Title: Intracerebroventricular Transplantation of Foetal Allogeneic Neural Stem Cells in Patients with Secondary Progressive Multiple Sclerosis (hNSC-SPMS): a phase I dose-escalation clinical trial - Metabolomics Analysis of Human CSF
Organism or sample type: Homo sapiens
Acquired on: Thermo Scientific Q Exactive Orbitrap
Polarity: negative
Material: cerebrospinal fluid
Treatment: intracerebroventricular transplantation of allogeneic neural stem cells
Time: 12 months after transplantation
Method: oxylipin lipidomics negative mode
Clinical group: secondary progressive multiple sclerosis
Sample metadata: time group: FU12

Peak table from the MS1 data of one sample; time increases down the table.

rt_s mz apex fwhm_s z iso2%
208 243.1601 2.1e5 4 - -
208 583.1385 8.0e4 46 1 -
208 123.9007 5.8e4 1 - -
208 165.0659 2.8e4 16 - -
208 223.1176 6.2e4 4 - -
208 147.9201 5.8e4 16 - -
208 658.1580 5.6e4 36 - -
208 645.1306 3.6e4 10 - -
208 163.0867 3.4e4 17 - -
208 103.9188 3.0e4 2 - -
208 150.0549 2.6e4 15 - -
208 102.9321 2.2e4 9 - -
208 199.0223 2.0e4 2 - -
209 656.1605 1.5e5 170 - -
209 346.0541 8.9e4 3 - -
209 494.1097 8.0e4 2 1 -
209 146.9376 4.2e4 15 - -
209 199.0972 3.5e4 23 - -
209 183.1380 3.2e4 4 - -
209 151.0866 2.9e4 2 - -
209 285.0825 2.8e4 5 - -
209 101.0230 2.6e4 20 - -
209 180.9227 2.5e4 13 - -
209 303.9887 1.1e5 23 - -
209 117.0180 4.1e4 27 - -
209 130.9824 3.5e4 11 - -
209 431.1233 2.7e4 49 - -
209 139.0155 2.1e4 6 - -
209 283.1919 4.5e4 6 - -
209 261.9417 2.9e4 11 - -
209 136.8934 2.7e4 14 - -
209 267.9288 2.2e4 14 - -
209 573.9681 2.1e4 2 - -
210 222.6775 1.2e5 3 - -
210 235.9258 3.7e4 15 - -
210 148.9790 2.9e4 23 - -
210 187.9410 2.7e4 14 - -
210 356.2445 2.3e4 2 - -
210 232.9878 2.2e4 12 - -
210 129.9746 2.1e4 8 - -
210 164.8945 4.2e4 18 - -
210 223.6773 3.9e4 6 - -
210 157.0972 3.6e4 55 - -
210 145.9297 3.6e4 13 - -
210 279.9081 3.4e4 16 - -
210 224.6716 2.4e4 3 - -
210 501.0877 2.2e4 13 - -
210 221.9828 2.1e4 12 - -
210 107.0237 2.1e4 16 - -
210 182.1178 2.0e4 14 - -
210 154.9952 2.0e4 19 - -
210 138.0185 1.9e4 22 - -
210 187.1332 1.2e5 5 - -
210 247.1698 8.8e4 3 - -
210 180.9725 7.2e4 20 - -
210 498.0934 6.7e4 19 - -
210 374.0453 5.3e4 3 - -
210 222.9352 5.2e4 5 - -
210 375.0424 2.6e4 3 - -
210 226.9970 2.4e4 7 - -
210 339.9191 2.2e4 14 - -
210 243.1240 2.2e4 6 - -
210 193.0977 2.1e4 12 - -
210 114.0183 1.9e4 6 - -
211 270.2074 1.4e5 2 1 -
211 255.1220 2.8e4 5 - -
211 184.0973 2.0e4 11 - -
211 202.1078 1.9e4 14 - -
211 160.8917 7.3e4 25 - -
211 193.9258 4.9e4 20 - -
211 227.1283 4.9e4 8 - -
211 134.0348 4.2e4 26 - -
211 235.9438 4.1e4 12 - -
211 152.9775 3.5e4 11 - -
211 148.0506 3.3e4 30 - -
211 144.9223 3.3e4 13 - -
211 153.0659 3.2e4 17 - -
211 445.2963 3.0e4 2 - -
211 280.9895 2.1e4 10 - -
211 273.0980 2.1e4 9 - -
211 179.0558 2.0e4 6 - -
211 203.9403 1.9e4 2 - -
211 191.9463 2.7e4 12 - -
211 207.9309 2.2e4 13 - -
211 152.0706 2.1e4 27 - -
212 224.1655 7.3e4 2 - -
212 178.9768 7.8e4 13 - -
212 118.9255 5.7e4 2 - -
212 236.9119 2.0e4 14 - -
213 156.8938 6.8e4 24 - -
213 159.8928 6.5e4 25 - -
213 500.0902 4.0e4 17 - -
213 209.1175 2.9e4 5 - -
213 327.2175 2.3e4 6 - -
213 255.1603 4.6e4 7 - -
213 190.9277 3.2e4 6 - -
213 138.0661 2.0e4 6 - -
213 135.0287 2.0e4 6 - -
213 158.8921 4.6e4 18 - -
214 223.3782 1.1e5 3 - -
214 222.6835 9.5e4 2 - -
214 375.0245 7.7e4 4 1 -
214 239.4478 5.7e4 4 - -
214 431.2648 3.7e4 2 - -
214 245.9834 2.0e4 8 - -
214 118.9254 5.7e4 1 - -
214 571.1114 5.1e4 24 - -
214 190.0978 2.1e4 28 - -
214 255.1345 2.1e4 5 - -
214 357.9242 2.0e4 15 - -
214 301.2020 1.9e4 3 - -
214 459.2026 2.1e5 2 1 -
214 223.3743 1.6e5 3 - -
214 211.1333 4.9e4 4 - -
214 191.1072 4.2e4 4 - -
214 216.1236 3.5e4 57 - -
214 745.1389 2.2e4 24 - -
215 249.9781 1.4e5 16 - -
215 289.9368 1.4e5 19 - -
215 309.1706 3.2e4 2 - -
215 505.0932 3.2e4 3 - -
215 206.9723 2.3e4 11 - -
215 161.9611 2.2e4 19 - -
215 179.0817 2.0e4 14 - -
215 227.0039 2.7e5 4 - -
215 351.0345 1.3e5 3 1 49
215 195.1384 1.2e5 3 1 -
215 515.1215 1.1e5 3 1 -
215 229.1802 4.9e4 4 - -
215 199.9405 4.4e4 19 - -
215 292.9952 3.5e4 3 - -
215 239.9031 2.7e4 10 - -
215 142.0498 2.0e4 16 - -
216 118.9255 5.0e4 3 - -
216 209.1540 3.1e4 5 - -
216 213.1131 2.8e4 29 - -
216 405.0895 2.3e4 3 - -
216 208.9757 2.2e4 3 - -
216 315.0581 9.3e4 4 - -
216 361.0634 4.2e4 3 - -
216 253.9549 2.4e4 12 - -
216 137.0345 2.1e4 17 - -
216 316.0575 2.0e4 3 - -
216 222.6833 1.2e5 2 - -
216 247.1699 3.3e4 2 - -
216 243.0177 2.8e4 2 - -
216 223.1699 2.3e4 12 - -
217 601.3233 7.3e4 2 1 -
217 221.0817 2.2e5 6 1 -
217 325.2496 5.3e4 3 - -
217 289.0691 3.1e4 5 - -
217 533.2389 2.5e4 3 - -
217 223.1332 3.5e4 3 - -
218 445.2961 3.0e5 3 1 -
218 373.0453 3.0e5 3 1 19
218 419.0510 3.2e4 4 - -
218 513.2836 3.0e4 3 - -
219 149.0709 4.7e4 57 - -
219 169.0861 2.6e4 43 - -
219 187.0968 1.0e5 23 - -
219 286.0648 4.7e4 3 - -
219 287.0619 4.4e4 2 - -
219 449.1505 3.8e4 3 - -
219 150.9878 3.5e4 3 - -
219 533.0392 2.0e4 1 - -
219 167.0192 1.4e5 2 - -
219 251.1289 2.9e4 2 - -
219 277.0337 2.0e4 4 - -
219 223.1196 1.9e4 10 - -
219 194.0815 1.9e4 5 - -
220 239.1285 2.2e5 3 1 -
220 225.1127 5.8e4 2 - -
220 307.1167 4.3e4 3 - -
220 583.2565 3.0e4 1 - -
220 167.1432 2.4e4 2 - -
220 311.0629 2.2e4 4 - -
220 339.1816 2.3e4 2 - -
220 401.2543 2.2e4 15 - -
220 241.1192 1.9e4 14 - -
220 199.1332 1.0e5 35 1 -
222 269.1313 5.4e4 5 1 -
222 451.0226 3.1e4 3 - -
222 204.9399 2.7e4 21 - -
222 343.2124 2.1e4 5 - -
222 329.1970 2.0e4 4 - -
222 200.8581 2.0e4 15 - -
223 501.2047 5.8e4 5 - -
223 273.1709 4.8e4 6 - -
223 346.1775 2.1e4 1 - -
223 309.1709 1.1e5 2 1 -
223 315.1369 6.9e4 2 - -
223 118.9256 4.8e4 11 - -
223 327.2178 3.2e4 16 - -
223 318.0369 2.5e4 8 - -
223 243.1238 2.3e4 19 - -
223 297.2071 2.0e4 8 - -
224 300.0254 3.0e5 2 - -
224 301.0232 2.6e5 2 - -
224 255.2329 2.5e5 4 1 -
224 329.2335 2.3e5 2 1 -
224 227.1649 1.9e5 4 1 -
224 422.1904 1.4e5 62 1 -
224 223.3751 1.3e5 3 - -
224 222.6794 1.0e5 2 - -
224 323.2205 6.9e4 3 - -
224 658.1352 6.5e4 2 - -
224 259.0132 6.4e4 2 - -
224 239.4447 6.0e4 3 - -
224 145.0859 5.4e4 28 - -
224 517.2439 4.9e4 2 - -
224 238.6724 4.9e4 5 - -
224 554.1249 4.3e4 2 - -
224 284.9744 3.2e4 1 - -
224 249.1532 2.8e4 12 - -
224 562.1262 2.6e4 2 - -
224 557.0872 2.6e4 2 - -
224 397.2211 2.2e4 2 - -
224 357.0140 2.2e5 2 1 -
224 283.1105 1.9e5 2 - -
224 367.0293 1.8e5 2 1 49
224 503.2289 1.8e5 2 1 -
224 558.1192 1.5e5 3 1 -
224 241.0023 1.1e5 2 - -
224 282.9949 8.2e4 3 - -
224 345.2284 7.6e4 2 - -
224 301.0058 7.3e4 6 - -
224 421.0844 7.1e4 2 - -
224 243.0179 6.4e4 2 - -
224 283.2644 6.3e4 5 - -
224 376.0241 6.1e4 2 - -
224 669.4381 5.8e4 2 1 -
224 573.3647 5.2e4 3 1 -
224 208.9755 4.0e4 3 - -
224 201.1127 3.9e4 29 - -
224 302.0227 3.7e4 2 - -
224 559.0881 3.6e4 2 - -
224 626.1075 3.5e4 3 - -
224 435.0995 2.6e4 2 - -
224 253.1443 2.5e4 7 - -
224 502.2086 2.4e4 4 - -
224 285.1708 2.2e4 3 - -
224 548.0906 2.2e4 2 - -
224 297.1337 1.9e4 13 - -
224 253.2171 1.9e4 14 - -
224 315.0581 1.3e5 3 - -
224 279.1275 8.6e4 2 - -
224 309.0836 4.7e4 4 - -
224 242.1758 3.5e4 25 - -
224 361.0634 3.3e4 2 - -
224 405.0894 3.0e4 3 - -
224 311.0631 2.6e4 3 - -
224 316.0570 2.5e4 3 - -
224 267.1605 2.5e4 18 - -
224 317.0546 2.3e4 1 - -
224 177.0912 2.3e4 2 - -
224 167.0704 2.2e4 24 - -
224 193.0863 2.0e4 6 - -
224 319.0340 1.9e4 6 - -
225 236.1051 2.8e5 2 1 -
225 221.1544 2.1e5 2 1 -
225 361.1635 1.3e5 2 1 -
225 351.0346 8.6e4 4 - -
225 220.1464 4.0e4 2 - -
225 353.0311 3.5e4 4 - -
225 351.1346 2.3e4 1 - -
225 429.1509 2.0e4 2 - -
225 431.2650 4.6e4 2 - -
225 431.2288 2.9e4 3 - -
226 695.2999 3.1e4 2 - -
226 263.1651 2.5e4 2 - -
226 257.1758 2.6e5 3 1 -
226 467.2649 8.9e4 2 1 -
226 237.0437 6.2e4 4 - -
226 279.1582 4.4e4 2 - -
226 331.2493 2.8e4 3 - -
227 445.2961 1.2e5 2 1 -
227 393.2284 4.4e4 2 - -
227 315.1812 3.7e4 7 - -
227 438.2134 2.7e4 2 - -
227 253.0752 3.8e4 3 - -
227 295.1538 2.7e4 6 - -
228 343.2126 8.8e4 2 - -
228 431.2195 6.8e4 2 - -
228 341.2334 3.3e4 4 - -
228 221.1181 2.2e4 13 - -
229 285.1344 1.3e5 3 1 -
229 431.2649 4.3e4 2 - -
229 439.1529 3.4e4 16 - -
229 211.0606 4.1e4 3 - -
229 411.2388 2.6e4 2 - -
229 327.1638 2.5e4 2 - -
229 249.1129 2.0e4 16 - -
230 411.0014 2.1e4 3 - -
230 377.0208 3.9e4 3 - -
230 243.1964 1.3e5 3 1 -
230 223.3759 8.3e4 4 - -
230 425.0535 7.0e4 2 1 45
230 239.4456 5.8e4 3 - -
230 365.0345 4.5e4 2 - -
230 222.6835 4.5e4 7 - -
230 449.0434 3.9e4 3 - -
230 311.1847 2.3e4 3 - -
230 299.1863 2.0e4 11 - -
230 291.0160 1.9e4 2 - -
231 168.0188 2.1e5 2 - -
231 209.0666 1.9e5 3 - -
231 431.0327 1.8e5 2 1 23
231 103.0387 1.7e5 45 - -
231 150.9878 1.3e5 2 - -
231 275.0365 8.3e4 2 - -
231 285.5679 7.5e4 3 - -
231 391.0730 4.7e4 3 - -
231 211.0459 4.5e4 3 - -
231 381.9503 4.5e4 2 - -
231 311.2228 3.9e4 17 - -
231 378.9511 3.5e4 3 - -
231 624.0496 3.4e4 2 1 -
231 353.0407 2.7e4 3 - -
231 386.9523 2.7e4 2 - -
231 433.0118 2.4e4 12 - -
231 242.0383 2.2e4 9 - -
231 213.0252 2.1e4 3 - -
231 195.0144 1.9e5 2 - -
231 483.9983 1.6e5 3 1 12
231 137.0264 8.5e4 3 - -
231 384.9498 6.2e4 3 - -
231 384.9903 5.8e4 3 1 -
231 387.9883 5.7e4 3 - -
231 323.1842 5.6e4 2 - -
231 329.0915 4.9e4 2 - -
231 382.9491 4.9e4 2 - -
231 495.2636 3.9e4 2 - -
231 475.1976 3.7e4 2 - -
231 495.3001 3.7e4 2 - -
231 277.0334 3.7e4 3 - -
231 289.0588 3.2e4 2 - -
231 380.9491 2.7e4 3 - -
231 761.3552 2.5e4 5 - -
231 269.1762 2.2e4 26 - -
231 196.0139 2.0e4 2 - -
231 210.0661 1.9e4 2 - -
232 333.1381 2.1e5 2 1 10
232 383.9501 3.1e4 3 - -
232 267.1239 2.8e5 2 1 -
232 361.0634 2.3e5 3 1 13
232 316.0570 2.0e5 3 - -
232 317.0543 1.4e5 2 - -
232 351.0347 6.3e4 3 - -
232 201.1490 5.0e4 7 - -
232 289.1057 3.1e4 2 - -
232 353.0305 2.6e4 2 - -
232 253.1810 2.2e4 11 - -
232 223.1335 5.4e4 2 - -
232 501.0518 2.6e4 6 - -
233 447.0644 1.2e5 6 - -
233 243.0178 2.1e4 4 - -
233 585.2863 1.9e4 7 - -
233 387.2865 2.1e5 2 1 -
233 241.1444 9.7e4 5 1 -
233 197.1540 3.9e4 4 - -
233 573.3648 2.6e4 3 - -
233 127.0384 2.6e4 2 - -
234 386.2914 3.6e4 3 - -
234 375.0245 2.1e5 4 1 18
234 357.0140 2.1e5 3 1 19
234 211.0607 8.0e4 2 - -
234 487.2548 3.7e4 2 - -
234 421.1568 3.2e4 2 - -
234 411.0012 2.0e4 3 - -
234 285.1344 7.0e4 3 - -
234 311.0631 5.8e4 2 - -
234 238.6774 2.5e4 2 - -
235 302.0049 2.0e5 2 - -
235 303.0025 1.5e5 2 - -
235 427.0325 1.1e5 2 1 49
235 437.0615 8.4e4 2 1 82
235 228.9659 6.2e4 2 - -
235 225.1493 4.8e4 9 - -
235 481.0875 3.6e4 2 - -
235 343.0527 2.5e4 4 - -
235 365.0346 2.7e5 2 1 13
235 150.9878 1.1e5 3 - -
235 368.9933 8.5e4 2 1 -
235 222.6789 6.3e4 3 - -
235 429.0475 3.4e4 2 - -
235 238.6721 3.4e4 2 - -
235 235.0074 3.3e4 2 - -
235 181.1590 2.9e4 6 - -
235 127.0382 2.2e4 4 - -
235 347.0111 2.2e4 3 - -
235 224.0321 8.6e4 4 - -
235 375.0593 7.1e4 3 - -
235 249.1493 6.3e4 2 - -
235 211.0458 5.0e4 2 - -
235 448.0645 4.3e4 6 - -
235 160.9726 3.4e4 23 - -
235 417.0717 2.0e4 10 - -
235 444.9959 2.0e4 2 - -
236 283.1553 1.5e5 2 1 -
236 435.0823 5.8e4 3 1 -
